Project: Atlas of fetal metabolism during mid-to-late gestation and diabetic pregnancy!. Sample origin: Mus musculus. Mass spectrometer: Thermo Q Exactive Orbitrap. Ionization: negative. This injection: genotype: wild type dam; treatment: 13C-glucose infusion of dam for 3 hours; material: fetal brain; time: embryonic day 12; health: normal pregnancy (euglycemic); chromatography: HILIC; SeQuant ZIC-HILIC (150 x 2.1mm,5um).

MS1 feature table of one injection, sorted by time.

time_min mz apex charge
0.33 167.052 1.9e4 -
0.44 182.956 9.2e4 -
0.61 182.999 1.9e4 -
0.72 182.938 7.2e4 -
0.78 182.896 8.9e4 -
0.84 166.031 2.1e4 -
0.89 167.052 2.5e4 -
0.89 185.028 2.4e4 -
0.89 166.111 2.0e4 -
1.12 182.930 4.0e4 -
1.12 165.998 2.4e4 -
1.12 94.969 1.4e4 -
1.18 166.029 3.5e4 -
1.24 166.078 2.5e4 -
1.24 167.052 2.3e4 -
1.30 182.956 1.1e5 -
1.35 183.027 8.6e4 -
1.35 182.895 8.0e4 -
1.40 782.495 2.5e5 1
1.40 773.530 2.2e5 -
1.40 784.509 2.0e5 -
1.40 774.539 1.8e5 -
1.40 326.146 1.8e5 -
1.40 98.396 1.7e5 -
1.40 416.759 1.6e5 -
1.40 465.302 1.5e5 -
1.40 789.546 1.2e5 -
1.45 470.255 2.3e5 -
1.45 339.325 1.7e5 -
1.45 892.568 1.6e5 -
1.45 740.520 1.4e5 -
1.45 223.027 1.4e5 -
1.45 367.357 1.3e5 -
1.49 485.564 2.6e5 -
1.49 772.526 2.6e5 -
1.49 840.535 2.5e5 1
1.49 309.173 2.1e5 -
1.49 337.204 2.0e5 -
1.49 297.279 2.0e5 -
1.49 681.294 1.7e5 -
1.49 742.536 1.7e5 -
1.49 121.321 1.7e5 -
1.49 714.505 1.5e5 -
1.49 896.597 1.5e5 -
1.49 353.198 1.3e5 -
1.49 77.477 1.2e5 -
1.49 88.061 1.2e5 -
1.49 77.589 1.1e5 -
1.49 737.492 8.4e4 -
1.54 483.273 2.3e5 -
1.54 70.816 2.1e5 -
1.54 484.992 2.1e5 -
1.54 335.185 2.0e5 -
1.54 225.185 1.8e5 -
1.54 308.259 1.7e5 -
1.54 303.198 1.5e5 -
1.54 894.582 1.5e5 -
1.54 323.188 1.3e5 -
1.59 322.238 2.6e5 -
1.59 295.226 2.5e5 -
1.59 307.194 2.3e5 -
1.59 465.368 2.0e5 -
1.59 197.153 1.9e5 -
1.59 372.274 1.9e5 -
1.59 305.247 1.9e5 -
1.59 267.232 1.9e5 -
1.59 392.210 1.8e5 -
1.59 239.200 1.7e5 -
1.59 311.222 1.6e5 -
1.59 403.187 1.6e5 -
1.59 278.301 1.5e5 -
1.59 182.936 1.5e5 -
1.59 182.988 1.5e5 -
1.59 240.058 1.4e5 -
1.59 249.148 1.3e5 -
1.59 91.176 1.2e5 -
1.59 321.254 1.0e5 -
1.59 90.952 1.0e5 -
1.59 776.556 1.0e5 -
1.63 338.196 2.6e5 -
1.63 307.274 2.3e5 -
1.63 373.258 2.3e5 -
1.63 336.326 2.2e5 -
1.63 524.276 2.2e5 -
1.63 233.154 1.8e5 -
1.63 70.317 1.8e5 -
1.63 371.279 1.8e5 -
1.63 358.258 1.6e5 -
1.63 354.227 1.6e5 -
1.63 763.558 1.1e5 -
1.63 607.504 1.0e5 -
1.68 278.264 2.7e5 -
1.68 280.303 2.7e5 -
1.68 211.133 2.6e5 -
1.68 255.206 2.5e5 -
1.68 339.264 2.4e5 -
1.68 313.237 2.3e5 -
1.68 524.297 2.3e5 -
1.68 306.206 2.1e5 -
1.68 213.148 2.1e5 -
1.68 462.297 1.7e5 -
1.68 145.049 1.7e5 -
1.68 415.138 1.6e5 -
1.68 299.148 1.4e5 -
1.68 337.248 1.4e5 -
1.68 153.091 1.4e5 -
1.68 393.196 1.3e5 -
1.68 412.174 1.3e5 -
1.68 274.216 1.1e5 -
1.68 243.195 1.0e5 -
1.68 183.137 9.6e4 -
1.73 721.396 2.6e5 -
1.73 358.222 2.3e5 -
1.73 355.222 2.1e5 -
1.73 258.116 1.9e5 -
1.73 299.221 1.8e5 -
1.73 199.132 1.7e5 -
1.73 481.244 1.4e5 -
1.73 139.111 1.3e5 -
1.73 166.039 1.1e5 -
1.73 183.028 1.1e5 -
1.78 373.233 2.3e5 -
1.78 187.132 2.1e5 -
1.78 185.117 2.1e5 -
1.78 198.112 2.0e5 -
1.78 298.274 1.9e5 -
1.78 348.230 1.9e5 -
1.78 348.211 1.5e5 -
1.78 91.243 1.4e5 -
1.78 278.122 1.4e5 -
1.78 309.217 1.3e5 -
1.78 343.189 1.2e5 -
1.78 329.232 1.1e5 -
1.82 142.098 2.1e5 -
1.82 436.281 2.0e5 -
1.82 149.106 1.5e5 -
1.82 169.086 1.4e5 -
1.82 554.307 1.3e5 -
1.82 403.018 1.2e5 -
1.82 409.234 1.2e5 -
1.82 364.225 1.0e5 -
1.82 296.121 9.7e4 -
1.87 173.117 2.2e5 -
1.87 580.323 2.2e5 -
1.87 255.134 2.0e5 -
1.87 285.206 1.7e5 -
1.87 168.101 1.4e5 -
1.87 253.071 1.1e5 -
1.87 201.112 1.0e5 -
1.87 213.112 1.0e5 -
1.87 299.269 1.0e5 -
1.87 238.107 9.5e4 -
1.91 301.157 2.7e5 -
1.91 604.323 2.6e5 -
1.91 175.096 2.6e5 -
1.91 127.075 2.2e5 -
1.91 280.229 2.0e5 -
1.91 321.112 1.8e5 -
1.91 482.252 1.7e5 -
1.91 173.080 1.6e5 -
1.91 205.107 1.4e5 -
1.91 182.897 1.2e5 -
1.96 157.085 2.6e5 -
1.96 185.026 2.4e5 -
1.96 199.096 1.6e5 -
1.96 183.101 1.4e5 -
1.96 187.096 1.4e5 -
1.96 331.132 1.2e5 -
1.96 194.987 1.2e5 -
1.96 185.080 1.2e5 -
1.96 294.109 8.8e4 -
2.01 271.129 2.7e5 -
2.01 343.222 2.1e5 -
2.01 227.139 1.3e5 -
2.01 152.070 8.7e4 -
2.05 244.118 1.6e5 -
2.05 246.134 1.3e5 -
2.05 157.049 7.6e4 -
2.10 188.091 1.8e5 -
2.10 172.990 1.7e5 -
2.10 184.060 8.5e4 -
2.10 144.101 4.7e4 -
2.10 144.044 3.4e4 -
2.15 200.091 1.5e5 -
2.15 182.954 7.6e4 -
2.15 116.927 6.6e4 -
2.15 170.100 5.0e4 -
2.15 156.065 4.8e4 -
2.15 192.059 4.5e4 -
2.15 761.514 3.4e4 -
2.21 91.020 1.9e5 -
2.21 182.990 1.1e5 -
2.21 242.006 1.0e5 -
2.21 214.987 1.0e5 -
2.21 206.021 9.1e4 -
2.21 103.075 4.7e4 -
2.21 765.520 4.4e4 -
2.26 280.208 1.4e5 -
2.26 165.977 9.6e4 -
2.26 125.096 6.2e4 -
